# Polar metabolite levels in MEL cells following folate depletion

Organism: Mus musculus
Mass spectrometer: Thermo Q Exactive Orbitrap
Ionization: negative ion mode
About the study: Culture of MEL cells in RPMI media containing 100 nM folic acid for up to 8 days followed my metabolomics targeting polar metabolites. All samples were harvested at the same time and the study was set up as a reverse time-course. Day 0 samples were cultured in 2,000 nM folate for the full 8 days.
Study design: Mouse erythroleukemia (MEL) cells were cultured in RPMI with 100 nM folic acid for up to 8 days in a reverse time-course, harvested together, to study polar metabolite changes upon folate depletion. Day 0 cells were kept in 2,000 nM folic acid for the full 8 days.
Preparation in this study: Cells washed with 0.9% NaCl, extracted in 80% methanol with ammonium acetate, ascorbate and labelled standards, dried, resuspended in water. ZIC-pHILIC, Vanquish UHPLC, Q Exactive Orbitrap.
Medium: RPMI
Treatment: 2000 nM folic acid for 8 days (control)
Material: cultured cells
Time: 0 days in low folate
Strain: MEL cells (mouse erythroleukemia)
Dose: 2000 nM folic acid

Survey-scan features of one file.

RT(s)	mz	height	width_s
710	228.994	4.1e4	16
710	238.021	3.9e4	26
710	309.173	3.7e4	35
710	323.063	3.7e4	16
710	199.098	3.4e4	44
710	312.173	3.3e4	19
710	212.003	2.9e4	14
712	405.074	1.7e5	14
712	125.036	5.6e4	444
712	274.058	3.6e4	9
712	86.025	3.2e4	30
712	276.933	3.1e4	14
712	155.072	3.1e4	16
712	173.046	3.0e4	14
712	154.960	3.0e4	21
712	163.113	2.8e4	9
712	271.465	2.7e4	12
712	236.106	2.6e4	12
712	141.020	2.4e4	9
714	633.131	5.8e5	14
714	78.959	4.9e5	14
714	343.009	4.7e5	14
714	452.084	4.7e5	14
714	244.953	4.6e5	14
714	390.983	3.1e5	35
714	236.024	2.8e5	12
714	617.156	2.7e5	14
714	225.538	2.4e5	16
714	322.931	1.9e5	14
714	649.097	1.5e5	16
714	338.006	1.2e5	35
714	667.069	9.9e4	19
714	226.943	9.5e4	14
714	655.113	9.0e4	14
714	152.535	9.0e4	16
714	636.135	7.6e4	14
714	610.117	6.2e4	12
714	148.965	5.3e4	9
714	304.062	4.3e4	12
714	158.127	2.9e4	14
717	306.068	3.9e5	14
717	312.009	3.2e5	37
717	275.089	2.4e5	14
717	308.073	1.5e5	16
717	359.004	1.5e5	14
717	669.064	5.6e4	14
717	267.036	4.9e4	12
717	333.030	4.9e4	16
717	307.570	4.1e4	14
717	652.101	2.9e4	9
719	558.041	1.4e5	14
719	566.029	1.3e5	12
719	210.034	1.1e5	33
719	389.987	9.4e4	37
719	276.020	5.5e4	14
719	377.014	5.2e4	14
719	468.960	3.9e4	30
719	235.027	3.2e4	23
721	293.535	2.8e5	16
721	391.984	5.7e4	35
721	263.005	5.5e4	12
721	277.057	4.1e4	9
721	206.003	3.2e4	16
722	505.460	3.1e4	12
724	275.018	5.4e5	16
724	496.990	4.7e5	16
724	261.074	3.8e5	16
724	493.947	3.7e5	12
724	252.960	3.5e5	16
724	270.940	3.1e5	14
724	209.977	3.1e5	14
724	287.954	2.8e5	14
724	259.951	2.7e5	14
724	200.994	2.1e5	14
724	366.929	2.0e5	14
724	281.016	1.9e5	16
724	359.991	1.5e5	14
724	240.978	1.3e5	16
724	289.950	1.3e5	14
724	542.891	1.3e5	14
724	482.926	1.3e5	16
724	132.995	1.1e5	14
724	392.905	1.0e5	16
724	518.958	1.0e5	14
724	512.923	9.7e4	10
724	144.946	9.7e4	14
724	417.023	8.8e4	19
724	290.947	8.3e4	14
724	138.988	7.0e4	21
724	211.973	6.3e4	16
724	258.976	5.8e4	16
724	110.970	5.3e4	9
724	392.924	4.6e4	9
724	262.954	4.5e4	12
724	365.932	4.0e4	12
724	271.940	3.9e4	9
724	273.007	3.9e4	9
724	212.970	3.6e4	9
724	260.453	3.5e4	9
724	233.155	3.3e4	14
